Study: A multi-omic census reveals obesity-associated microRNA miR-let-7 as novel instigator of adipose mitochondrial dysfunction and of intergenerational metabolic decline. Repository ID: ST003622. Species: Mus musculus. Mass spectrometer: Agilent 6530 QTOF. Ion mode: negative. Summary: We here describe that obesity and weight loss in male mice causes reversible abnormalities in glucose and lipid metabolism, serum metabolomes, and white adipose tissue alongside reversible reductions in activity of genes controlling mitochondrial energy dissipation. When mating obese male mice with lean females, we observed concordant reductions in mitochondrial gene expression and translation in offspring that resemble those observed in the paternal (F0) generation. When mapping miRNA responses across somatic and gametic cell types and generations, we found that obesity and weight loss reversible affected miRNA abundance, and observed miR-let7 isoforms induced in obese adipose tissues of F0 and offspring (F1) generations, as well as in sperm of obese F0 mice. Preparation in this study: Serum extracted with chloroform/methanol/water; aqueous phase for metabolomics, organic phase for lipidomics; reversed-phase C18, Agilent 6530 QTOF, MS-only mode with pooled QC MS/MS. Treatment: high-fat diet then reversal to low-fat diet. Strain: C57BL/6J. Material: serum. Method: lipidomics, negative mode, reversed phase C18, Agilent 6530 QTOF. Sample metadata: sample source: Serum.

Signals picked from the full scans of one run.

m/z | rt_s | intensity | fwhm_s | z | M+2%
340.125 | 275 | 2.0e3 | 40 | - | -
375.179 | 275 | 1.9e3 | 6 | - | -
1001.573 | 275 | 1.8e3 | 5 | 1 | -
725.924 | 275 | 1.8e3 | 5 | 1 | -
1165.577 | 275 | 1.1e3 | 4 | - | -
873.543 | 276 | 3.2e3 | 7 | - | -
687.541 | 276 | 3.2e3 | 5 | 1 | -
737.537 | 276 | 2.2e3 | 5 | 1 | 60
150.998 | 276 | 1.7e3 | 27 | - | -
1025.557 | 276 | 1.7e3 | 4 | - | -
1107.553 | 276 | 1.1e3 | 4 | 1 | -
555.438 | 276 | 1.6e3 | 12 | 1 | -
1330.066 | 277 | 1.8e3 | 4 | 1 | 58
867.500 | 277 | 1.4e3 | 4 | 1 | -
157.083 | 277 | 1.1e3 | 22 | - | -
461.362 | 277 | 2.2e3 | 6 | 1 | -
294.179 | 277 | 1.4e3 | 8 | - | -
684.540 | 277 | 1.2e3 | 4 | - | -
1256.005 | 278 | 3.1e3 | 4 | 1 | 71
411.347 | 278 | 1.4e3 | 37 | - | -
776.578 | 278 | 1.4e3 | 5 | - | -
557.455 | 278 | 2.9e3 | 23 | - | -
454.117 | 279 | 2.3e3 | 16 | - | -
297.083 | 279 | 1.4e3 | 6 | - | -
849.548 | 279 | 1.1e3 | 3 | - | -
1259.023 | 279 | 1.6e3 | 4 | - | -
779.561 | 279 | 1.3e3 | 6 | 1 | -
1213.559 | 279 | 1.3e3 | 10 | - | -
971.542 | 279 | 1.1e3 | 6 | - | -
1043.537 | 280 | 3.3e3 | 7 | 1 | 27
1131.558 | 280 | 3.2e3 | 10 | - | -
830.558 | 280 | 3.0e3 | 7 | 1 | -
1021.526 | 280 | 1.8e3 | 6 | 1 | -
983.520 | 280 | 1.6e3 | 7 | 1 | -
991.551 | 280 | 1.4e3 | 10 | 1 | -
1065.520 | 280 | 3.2e3 | 9 | 1 | 32
1147.523 | 281 | 2.2e3 | 9 | 1 | 28
1132.561 | 281 | 2.1e3 | 9 | - | -
632.519 | 281 | 1.4e3 | 6 | - | -
806.592 | 281 | 1.3e3 | 9 | - | -
297.080 | 281 | 1.1e3 | 3 | - | -
997.561 | 282 | 1.4e3 | 10 | - | -
1641.090 | 282 | 1.1e3 | 5 | 1 | 56
665.487 | 282 | 1.1e3 | 6 | - | -
764.543 | 282 | 2.8e3 | 9 | 1 | -
829.549 | 282 | 2.4e3 | 6 | - | -
793.520 | 282 | 1.3e3 | 5 | - | -
874.554 | 283 | 2.3e3 | 10 | - | -
983.530 | 283 | 1.2e3 | 3 | - | -
741.530 | 283 | 1.1e3 | 10 | - | -
804.582 | 283 | 3.2e3 | 6 | 1 | -
777.553 | 283 | 1.8e3 | 8 | - | -
718.552 | 283 | 1.2e3 | 6 | - | -
325.310 | 284 | 2.3e3 | 14 | - | -
241.216 | 284 | 2.0e3 | 39 | - | -
817.556 | 284 | 1.6e3 | 13 | 1 | -
765.541 | 284 | 1.3e3 | 10 | - | -
844.572 | 284 | 1.2e3 | 4 | - | -
1060.567 | 284 | 1.1e3 | 14 | - | -
817.564 | 284 | 1.6e3 | 6 | 1 | -
740.525 | 284 | 1.2e3 | 13 | - | -
267.231 | 284 | 1.1e3 | 17 | - | -
1026.565 | 284 | 1.1e3 | 5 | - | -
978.568 | 285 | 2.5e3 | 15 | 1 | -
560.473 | 285 | 1.5e3 | 12 | - | -
951.579 | 285 | 1.2e3 | 6 | - | -
944.562 | 285 | 2.9e3 | 6 | 1 | -
659.510 | 285 | 2.8e3 | 7 | 1 | -
233.033 | 285 | 1.1e3 | 3 | - | -
499.170 | 286 | 2.5e3 | 15 | - | -
417.327 | 286 | 1.4e3 | 16 | - | -
421.156 | 286 | 3.2e3 | 10 | - | -
796.551 | 286 | 2.4e3 | 8 | - | -
837.549 | 286 | 2.0e3 | 7 | - | -
539.372 | 286 | 1.7e3 | 8 | - | -
203.028 | 286 | 1.1e3 | 2 | - | -
766.536 | 287 | 2.3e3 | 14 | - | -
769.546 | 287 | 1.7e3 | 9 | 1 | -
280.104 | 287 | 1.5e3 | 12 | - | -
173.080 | 287 | 1.4e3 | 7 | - | -
292.030 | 287 | 1.3e3 | 11 | - | -
732.559 | 287 | 1.2e3 | 10 | - | -
224.031 | 287 | 2.7e3 | 4 | - | -
456.995 | 287 | 2.6e3 | 8 | - | -
197.963 | 287 | 2.0e3 | 12 | - | -
161.047 | 287 | 1.9e3 | 9 | - | -
378.105 | 287 | 1.9e3 | 5 | - | -
466.309 | 287 | 1.8e3 | 26 | - | -
105.017 | 287 | 1.7e3 | 8 | - | -
856.571 | 287 | 1.7e3 | 5 | - | -
746.573 | 287 | 1.5e3 | 6 | - | -
621.001 | 287 | 1.5e3 | 11 | - | -
485.279 | 287 | 1.4e3 | 7 | - | -
338.222 | 287 | 1.2e3 | 4 | - | -
643.378 | 287 | 1.1e3 | 3 | - | -
297.084 | 288 | 2.7e3 | 8 | - | -
655.527 | 288 | 2.7e3 | 7 | 1 | -
135.030 | 288 | 2.2e3 | 8 | - | -
335.219 | 288 | 1.8e3 | 13 | - | -
1478.871 | 288 | 1.6e3 | 6 | 1 | -
283.107 | 288 | 1.6e3 | 7 | - | -
425.256 | 288 | 1.6e3 | 6 | - | -
134.047 | 288 | 1.6e3 | 5 | - | -
446.368 | 288 | 1.4e3 | 3 | - | -
435.177 | 288 | 1.4e3 | 4 | - | -
447.037 | 288 | 1.3e3 | 2 | - | -
481.171 | 288 | 1.1e3 | 9 | - | -
180.972 | 288 | 1.1e3 | 20 | - | -
573.384 | 288 | 1.1e3 | 4 | - | -
747.564 | 288 | 1.1e3 | 3 | - | -
359.008 | 288 | 1.1e3 | 3 | - | -
736.507 | 288 | 1.1e3 | 3 | - | -
482.150 | 288 | 3.2e3 | 6 | - | -
374.992 | 288 | 3.0e3 | 13 | - | -
325.183 | 288 | 2.9e3 | 8 | - | -
373.010 | 288 | 2.6e3 | 8 | - | -
551.031 | 288 | 2.5e3 | 7 | - | -
373.202 | 288 | 2.4e3 | 7 | - | -
160.061 | 288 | 2.4e3 | 8 | - | -
176.056 | 288 | 2.4e3 | 8 | - | -
378.099 | 288 | 2.3e3 | 5 | - | -
209.004 | 288 | 2.2e3 | 19 | - | -
186.040 | 288 | 2.1e3 | 7 | - | -
118.969 | 288 | 2.0e3 | 5 | - | -
297.150 | 288 | 2.0e3 | 3 | - | -
401.231 | 288 | 2.0e3 | 5 | - | -
376.177 | 288 | 1.9e3 | 5 | - | -
875.560 | 288 | 1.9e3 | 19 | - | -
788.577 | 288 | 1.9e3 | 4 | - | -
339.200 | 288 | 1.8e3 | 8 | - | -
764.552 | 288 | 1.8e3 | 3 | - | -
242.065 | 288 | 1.8e3 | 6 | - | -
169.014 | 288 | 1.5e3 | 8 | - | -
583.382 | 288 | 1.5e3 | 3 | - | -
101.933 | 288 | 1.5e3 | 9 | - | -
296.097 | 288 | 1.4e3 | 8 | - | -
737.527 | 288 | 1.4e3 | 4 | - | -
249.150 | 288 | 1.4e3 | 10 | - | -
361.133 | 288 | 1.3e3 | 4 | - | -
110.975 | 288 | 1.3e3 | 3 | - | -
455.010 | 288 | 1.3e3 | 7 | - | -
343.123 | 288 | 1.2e3 | 3 | - | -
993.586 | 288 | 1.2e3 | 4 | 1 | -
393.171 | 288 | 1.2e3 | 4 | - | -
913.714 | 288 | 1.2e3 | 4 | - | -
848.554 | 288 | 1.1e3 | 8 | 1 | -
767.538 | 288 | 1.1e3 | 9 | - | -
430.156 | 289 | 3.2e3 | 12 | - | -
501.375 | 289 | 3.0e3 | 7 | 1 | 93
787.592 | 289 | 2.9e3 | 5 | - | -
335.034 | 289 | 2.8e3 | 11 | - | -
363.249 | 289 | 2.8e3 | 8 | - | -
150.999 | 289 | 2.8e3 | 11 | - | -
217.121 | 289 | 2.7e3 | 9 | - | -
359.187 | 289 | 2.6e3 | 8 | - | -
538.997 | 289 | 2.5e3 | 8 | - | -
387.215 | 289 | 2.3e3 | 7 | - | -
347.148 | 289 | 2.2e3 | 7 | - | -
620.997 | 289 | 1.9e3 | 5 | - | -
365.033 | 289 | 1.9e3 | 9 | - | -
377.098 | 289 | 1.9e3 | 5 | - | -
130.944 | 289 | 1.8e3 | 7 | - | -
212.096 | 289 | 1.7e3 | 16 | - | -
382.135 | 289 | 1.7e3 | 5 | - | -
855.541 | 289 | 1.6e3 | 6 | 1 | -
221.003 | 289 | 1.5e3 | 9 | - | -
579.402 | 289 | 1.5e3 | 15 | - | -
421.215 | 289 | 1.4e3 | 6 | - | -
220.081 | 289 | 1.4e3 | 9 | - | -
134.045 | 289 | 1.3e3 | 10 | - | -
493.372 | 289 | 1.3e3 | 5 | - | -
297.243 | 289 | 1.2e3 | 9 | - | -
417.033 | 289 | 1.2e3 | 8 | - | -
1440.854 | 289 | 1.1e3 | 5 | 1 | -
200.054 | 289 | 1.1e3 | 3 | - | -
703.004 | 289 | 1.1e3 | 11 | - | -
763.587 | 289 | 3.2e3 | 5 | - | -
276.991 | 289 | 2.7e3 | 11 | - | -
363.323 | 289 | 2.5e3 | 6 | - | -
387.220 | 289 | 2.4e3 | 6 | - | -
627.017 | 289 | 2.3e3 | 7 | - | -
101.020 | 289 | 2.3e3 | 11 | - | -
441.253 | 289 | 2.3e3 | 6 | - | -
128.034 | 289 | 2.0e3 | 7 | - | -
483.140 | 289 | 2.0e3 | 7 | - | -
210.040 | 289 | 1.8e3 | 6 | - | -
365.263 | 289 | 1.7e3 | 8 | - | -
529.296 | 289 | 1.5e3 | 6 | - | -
146.980 | 289 | 1.5e3 | 5 | - | -
253.141 | 289 | 1.3e3 | 24 | - | -
104.033 | 289 | 1.3e3 | 4 | - | -
137.032 | 289 | 1.2e3 | 10 | - | -
473.284 | 289 | 1.1e3 | 9 | - | -
784.512 | 289 | 1.1e3 | 4 | - | -
139.007 | 290 | 2.4e3 | 8 | - | -
300.009 | 290 | 2.3e3 | 26 | - | -
198.025 | 290 | 1.9e3 | 8 | - | -
158.938 | 290 | 1.6e3 | 9 | - | -
202.031 | 290 | 1.6e3 | 7 | - | -
363.143 | 290 | 1.6e3 | 6 | - | -
558.456 | 290 | 1.4e3 | 25 | - | -
115.030 | 290 | 1.3e3 | 6 | - | -
533.372 | 290 | 1.3e3 | 4 | - | -
709.017 | 290 | 1.1e3 | 6 | 2 | -
795.532 | 290 | 2.1e3 | 5 | - | -
381.230 | 290 | 1.9e3 | 7 | - | -
160.976 | 290 | 1.2e3 | 11 | - | -
361.233 | 290 | 1.2e3 | 6 | - | -
448.999 | 290 | 1.2e3 | 10 | - | -
521.381 | 290 | 1.1e3 | 10 | - | -
113.989 | 291 | 2.1e3 | 14 | - | -
1051.573 | 291 | 1.8e3 | 5 | - | -
195.993 | 291 | 1.6e3 | 9 | - | -
794.518 | 291 | 1.4e3 | 4 | - | -
431.168 | 291 | 1.3e3 | 3 | - | -
821.544 | 291 | 1.2e3 | 5 | - | -
447.039 | 291 | 1.1e3 | 10 | - | -
269.090 | 292 | 2.2e3 | 26 | - | -
1002.567 | 292 | 1.6e3 | 13 | 1 | -
467.305 | 292 | 1.1e3 | 42 | - | -
254.219 | 292 | 1.5e3 | 25 | - | -
473.280 | 292 | 1.2e3 | 12 | - | -
850.562 | 293 | 1.8e3 | 12 | 1 | -
225.003 | 293 | 2.6e3 | 4 | - | -
475.210 | 293 | 2.0e3 | 25 | - | -
844.556 | 293 | 1.2e3 | 13 | - | -
269.245 | 294 | 2.2e3 | 24 | - | -
766.525 | 294 | 1.5e3 | 3 | - | -
818.505 | 294 | 2.3e3 | 6 | 1 | -
983.013 | 294 | 1.9e3 | 15 | - | -
794.536 | 294 | 1.4e3 | 7 | - | -
520.911 | 294 | 1.4e3 | 18 | - | -
826.560 | 295 | 3.0e3 | 8 | 1 | -
954.566 | 295 | 2.7e3 | 7 | 1 | -
1036.567 | 295 | 1.3e3 | 9 | 1 | -
762.534 | 295 | 1.2e3 | 3 | - | -
321.001 | 295 | 1.2e3 | 12 | - | -
352.213 | 296 | 2.1e3 | 20 | - | -
1086.582 | 296 | 1.2e3 | 10 | 1 | -
1004.580 | 296 | 2.3e3 | 9 | 1 | -
351.324 | 296 | 1.8e3 | 8 | - | -
138.018 | 296 | 1.2e3 | 4 | - | -
575.430 | 297 | 1.7e3 | 9 | 1 | -
717.568 | 297 | 1.4e3 | 7 | - | -
426.366 | 297 | 1.2e3 | 26 | - | -
734.533 | 297 | 3.0e3 | 9 | 1 | -
202.034 | 298 | 1.2e3 | 7 | - | -
780.560 | 298 | 1.7e3 | 9 | 1 | -
895.570 | 298 | 1.7e3 | 8 | - | -
744.558 | 298 | 1.6e3 | 8 | 1 | -
292.027 | 298 | 1.5e3 | 3 | - | -
994.576 | 299 | 2.2e3 | 6 | 1 | 31
389.290 | 299 | 2.1e3 | 66 | - | -
223.140 | 299 | 1.7e3 | 7 | - | -
924.582 | 299 | 1.7e3 | 9 | - | -
579.409 | 299 | 1.1e3 | 3 | - | -
871.573 | 299 | 2.1e3 | 5 | - | -
335.033 | 299 | 1.8e3 | 8 | - | -
233.029 | 299 | 1.2e3 | 18 | - | -
1052.576 | 300 | 1.6e3 | 8 | 1 | -
1110.582 | 300 | 1.5e3 | 6 | 1 | -
1104.564 | 300 | 1.2e3 | 8 | 1 | -
971.579 | 300 | 2.0e3 | 9 | 1 | -
285.180 | 300 | 1.7e3 | 18 | - | -
1022.566 | 300 | 1.1e3 | 7 | - | -
1028.580 | 301 | 2.6e3 | 7 | 1 | 36
174.001 | 301 | 1.5e3 | 4 | - | -
570.508 | 302 | 2.2e3 | 7 | 1 | -
422.133 | 302 | 1.9e3 | 5 | - | -
138.020 | 302 | 1.3e3 | 20 | - | -
852.572 | 302 | 2.5e3 | 6 | 1 | -
577.446 | 302 | 2.0e3 | 9 | - | -
439.377 | 302 | 1.8e3 | 17 | - | -
311.167 | 302 | 1.2e3 | 7 | - | -
778.556 | 303 | 1.3e3 | 7 | - | -
431.181 | 303 | 1.2e3 | 9 | - | -
538.481 | 303 | 1.2e3 | 12 | - | -
447.206 | 303 | 1.2e3 | 13 | - | -
1062.584 | 304 | 2.8e3 | 4 | 1 | -
353.207 | 304 | 1.6e3 | 6 | - | -
1056.567 | 304 | 1.9e3 | 5 | 1 | -
195.080 | 304 | 1.5e3 | 6 | - | -
1138.568 | 304 | 1.4e3 | 4 | 1 | -
726.934 | 304 | 1.3e3 | 3 | 2 | -
874.551 | 304 | 1.3e3 | 5 | - | -
1144.591 | 304 | 1.2e3 | 3 | 1 | -
760.587 | 305 | 2.8e3 | 10 | - | -
737.499 | 305 | 1.6e3 | 7 | - | -
761.581 | 305 | 1.5e3 | 9 | - | -
288.025 | 305 | 1.3e3 | 11 | - | -
876.582 | 305 | 3.0e3 | 5 | - | -
283.031 | 306 | 2.3e3 | 6 | - | -
297.083 | 306 | 1.8e3 | 10 | - | -
203.028 | 306 | 1.6e3 | 29 | - | -
694.482 | 306 | 1.6e3 | 6 | 1 | -
568.494 | 306 | 1.4e3 | 6 | - | -
688.491 | 306 | 2.8e3 | 6 | 1 | -
718.481 | 306 | 2.1e3 | 7 | 1 | -
1656.139 | 306 | 2.1e3 | 5 | 1 | 57
217.121 | 306 | 1.9e3 | 5 | - | -
1481.891 | 306 | 1.9e3 | 8 | - | -
365.265 | 306 | 1.7e3 | 25 | - | -
202.030 | 306 | 1.1e3 | 7 | - | -
721.496 | 307 | 1.3e3 | 6 | - | -
233.032 | 307 | 1.1e3 | 4 | - | -
155.001 | 307 | 3.1e3 | 23 | - | -
821.556 | 307 | 1.4e3 | 4 | - | -
232.976 | 307 | 1.1e3 | 10 | - | -
830.572 | 308 | 1.4e3 | 10 | 1 | 106
862.572 | 308 | 1.1e3 | 8 | - | -
104.034 | 308 | 1.1e3 | 17 | - | -
720.497 | 308 | 2.2e3 | 6 | - | -
128.034 | 308 | 1.4e3 | 35 | - | -
819.810 | 308 | 1.3e3 | 5 | - | -
1480.889 | 309 | 2.0e3 | 8 | - | -
135.030 | 309 | 2.0e3 | 18 | - | -
156.027 | 309 | 1.7e3 | 15 | - | -
778.541 | 311 | 2.0e3 | 9 | 1 | -
236.971 | 311 | 1.9e3 | 15 | - | -
1670.135 | 311 | 1.6e3 | 5 | 1 | 67
782.566 | 312 | 2.4e3 | 7 | 1 | 42
919.554 | 312 | 2.1e3 | 6 | - | -
872.579 | 312 | 1.7e3 | 5 | - | -
176.057 | 312 | 1.2e3 | 14 | - | -
269.242 | 312 | 1.2e3 | 5 | - | -
520.909 | 312 | 1.1e3 | 25 | - | -
851.564 | 313 | 1.7e3 | 9 | - | -
1022.564 | 313 | 1.4e3 | 9 | 1 | -
774.517 | 313 | 1.2e3 | 7 | - | -
421.328 | 313 | 2.0e3 | 15 | 1 | -
285.181 | 313 | 1.2e3 | 7 | - | -
750.511 | 313 | 1.1e3 | 7 | - | -
744.517 | 314 | 1.5e3 | 4 | - | -
113.072 | 314 | 1.8e3 | 12 | - | -
998.565 | 315 | 2.2e3 | 8 | 1 | -
224.027 | 315 | 1.3e3 | 4 | - | -
1004.581 | 315 | 2.6e3 | 8 | - | -
172.030 | 315 | 2.4e3 | 18 | - | -
1625.149 | 315 | 1.8e3 | 13 | - | -
1028.581 | 315 | 1.4e3 | 8 | 1 | -
221.012 | 315 | 1.3e3 | 10 | - | -
202.033 | 315 | 1.1e3 | 22 | - | -
186.038 | 316 | 2.0e3 | 18 | - | -
217.122 | 316 | 2.0e3 | 8 | - | -
744.503 | 316 | 1.4e3 | 5 | - | -
1649.153 | 316 | 1.2e3 | 6 | - | -
195.083 | 317 | 1.5e3 | 5 | - | -
1005.585 | 317 | 1.4e3 | 9 | - | -
155.003 | 317 | 2.5e3 | 17 | - | -
212.097 | 317 | 1.7e3 | 26 | - | -
269.245 | 317 | 1.5e3 | 5 | - | -
725.555 | 317 | 1.1e3 | 8 | - | -
872.594 | 318 | 2.0e3 | 12 | 1 | -
594.509 | 318 | 1.3e3 | 6 | - | -
101.019 | 318 | 1.2e3 | 3 | - | -
1626.164 | 318 | 1.5e3 | 18 | - | -
224.025 | 319 | 1.6e3 | 6 | - | -
655.527 | 319 | 3.2e3 | 7 | 1 | -
221.005 | 319 | 1.3e3 | 8 | - | -
973.598 | 320 | 2.0e3 | 9 | - | -
186.040 | 320 | 1.4e3 | 4 | - | -
717.514 | 320 | 1.3e3 | 8 | - | -
225.006 | 321 | 1.5e3 | 12 | - | -
577.446 | 321 | 2.3e3 | 7 | 1 | -
1024.579 | 321 | 1.5e3 | 8 | - | -
563.430 | 321 | 1.2e3 | 6 | 1 | -
876.578 | 322 | 1.7e3 | 7 | - | -
353.209 | 322 | 1.2e3 | 18 | - | -
554.513 | 322 | 2.6e3 | 6 | 1 | -
1546.084 | 322 | 1.3e3 | 6 | 1 | -
776.543 | 322 | 1.3e3 | 8 | - | -
1674.165 | 322 | 1.1e3 | 7 | 1 | 47
1650.162 | 323 | 1.8e3 | 9 | 1 | -
927.519 | 323 | 1.7e3 | 4 | - | -
1008.518 | 323 | 1.3e3 | 4 | - | -
742.562 | 323 | 1.9e3 | 4 | - | -
920.567 | 323 | 1.9e3 | 10 | 1 | -
720.499 | 323 | 1.8e3 | 7 | 1 | -
902.517 | 323 | 1.8e3 | 3 | - | -
814.517 | 323 | 1.2e3 | 7 | - | -
746.531 | 324 | 3.3e3 | 17 | - | -
1030.597 | 324 | 2.4e3 | 8 | 1 | -
896.572 | 324 | 2.2e3 | 15 | 1 | -
897.577 | 324 | 1.5e3 | 15 | - | -
1000.579 | 324 | 1.8e3 | 14 | 1 | -
297.243 | 324 | 1.3e3 | 6 | - | -
1468.888 | 324 | 1.3e3 | 7 | 1 | -
850.562 | 324 | 1.2e3 | 6 | - | -
1627.168 | 324 | 1.2e3 | 19 | - | -
769.555 | 325 | 1.6e3 | 8 | - | -
708.496 | 326 | 1.9e3 | 6 | - | -
582.506 | 326 | 2.1e3 | 7 | 1 | -
912.592 | 326 | 1.4e3 | 7 | - | -
1088.600 | 326 | 1.3e3 | 11 | 1 | 45
1082.582 | 326 | 1.2e3 | 10 | - | -
291.008 | 327 | 1.5e3 | 8 | - | -
469.028 | 327 | 1.5e3 | 6 | - | -
223.140 | 327 | 1.3e3 | 9 | - | -
172.032 | 327 | 1.7e3 | 7 | - | -
253.033 | 327 | 1.2e3 | 5 | - | -
